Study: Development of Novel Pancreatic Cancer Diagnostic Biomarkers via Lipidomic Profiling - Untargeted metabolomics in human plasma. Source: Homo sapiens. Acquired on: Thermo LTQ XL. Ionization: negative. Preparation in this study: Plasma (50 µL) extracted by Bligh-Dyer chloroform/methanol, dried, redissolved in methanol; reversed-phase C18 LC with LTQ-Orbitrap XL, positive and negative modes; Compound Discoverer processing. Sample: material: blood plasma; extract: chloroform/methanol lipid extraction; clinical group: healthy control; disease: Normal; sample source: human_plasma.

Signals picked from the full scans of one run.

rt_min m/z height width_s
9.87 243.0 1.6e4 26
10.17 293.2 1.9e4 22
10.19 173.1 5.7e4 78
10.19 229.2 2.0e4 68
10.19 227.0 1.5e4 7
10.34 159.1 2.5e4 101
10.34 201.1 2.4e4 71
10.44 181.0 1.6e5 69
10.44 187.1 3.0e4 73
10.51 113.0 6.4e5 76
10.51 249.0 1.8e5 67
10.51 316.9 8.8e4 64
10.51 103.0 7.2e4 65
10.51 130.0 5.0e4 64
10.51 384.9 3.4e4 62
10.51 306.9 2.8e4 60
10.51 105.0 2.4e4 60
10.51 170.9 2.2e4 63
10.54 238.9 4.4e4 63
10.55 175.0 4.3e4 63
10.55 243.0 2.2e4 28
10.63 227.0 2.2e4 21
10.67 138.0 1.9e4 43
10.74 129.0 2.2e4 15
10.78 857.7 8.0e4 16
10.78 831.7 4.9e4 15
10.82 859.7 1.1e4 7
10.84 111.0 2.3e4 17
10.84 127.0 1.5e4 10
11.03 229.2 1.6e4 14
11.27 666.6 2.2e4 9
11.33 692.6 3.0e4 12
11.39 105.0 2.5e4 49
11.40 138.0 1.8e4 8
11.46 159.1 1.5e4 8
11.47 157.0 2.2e4 104
11.81 201.1 2.1e4 57
11.81 229.2 1.8e4 13
11.86 845.7 1.7e4 5
12.24 138.0 2.1e4 39
12.83 105.0 3.1e4 68
12.83 157.0 2.5e4 68
12.83 138.0 2.0e4 42
12.88 159.1 1.9e4 7
13.01 859.7 2.1e4 10
13.07 159.1 2.0e4 20
13.17 201.1 2.2e4 56
13.17 145.1 2.2e4 62
13.18 229.2 1.7e4 23
13.55 694.6 2.5e4 13
13.61 240.9 1.7e4 18
13.83 159.1 2.0e4 25
13.83 138.0 1.9e4 19
13.85 145.1 1.9e4 33
14.13 147.0 1.9e4 14
14.53 240.9 1.9e4 26
14.74 240.9 2.2e4 7
14.88 201.1 2.0e4 22
15.06 240.9 2.0e4 13
15.08 201.1 2.1e4 63
15.66 233.2 1.9e4 31
16.24 145.1 2.2e4 88
16.33 201.1 1.9e4 5
16.39 138.0 2.1e4 14
16.46 201.1 1.7e4 8
17.10 119.9 4.7e4 28
17.13 139.0 2.1e4 13
17.20 147.0 7.9e4 29
17.36 170.9 6.7e4 45
17.40 240.9 3.8e4 27
17.40 374.9 3.1e4 3
17.44 238.9 1.1e5 55
17.44 306.9 8.0e4 30
17.51 384.9 1.1e5 14
17.52 249.0 5.4e5 15
17.52 316.9 2.8e5 14
17.58 295.0 1.7e5 12
17.58 362.9 1.1e5 9
17.58 378.9 8.9e4 9
17.62 159.0 5.6e5 9
17.62 227.0 3.8e5 12
17.62 216.9 7.5e4 5
17.63 288.9 1.7e5 5
17.63 273.0 9.4e4 2
17.63 148.9 9.0e4 6
17.66 304.9 1.0e5 5
17.67 91.0 1.9e5 11
17.67 310.9 1.7e5 16
17.67 164.9 1.6e5 31
17.67 191.9 8.3e4 20
17.68 232.9 1.1e5 18
17.73 155.0 2.1e5 57
17.73 129.0 5.3e4 13
17.75 127.0 5.8e4 9
17.80 147.0 1.8e5 51
17.81 119.9 9.4e4 63
17.95 344.0 5.7e4 7
18.14 91.0 4.1e5 6
18.14 170.9 1.4e5 52
18.22 97.0 6.4e4 6
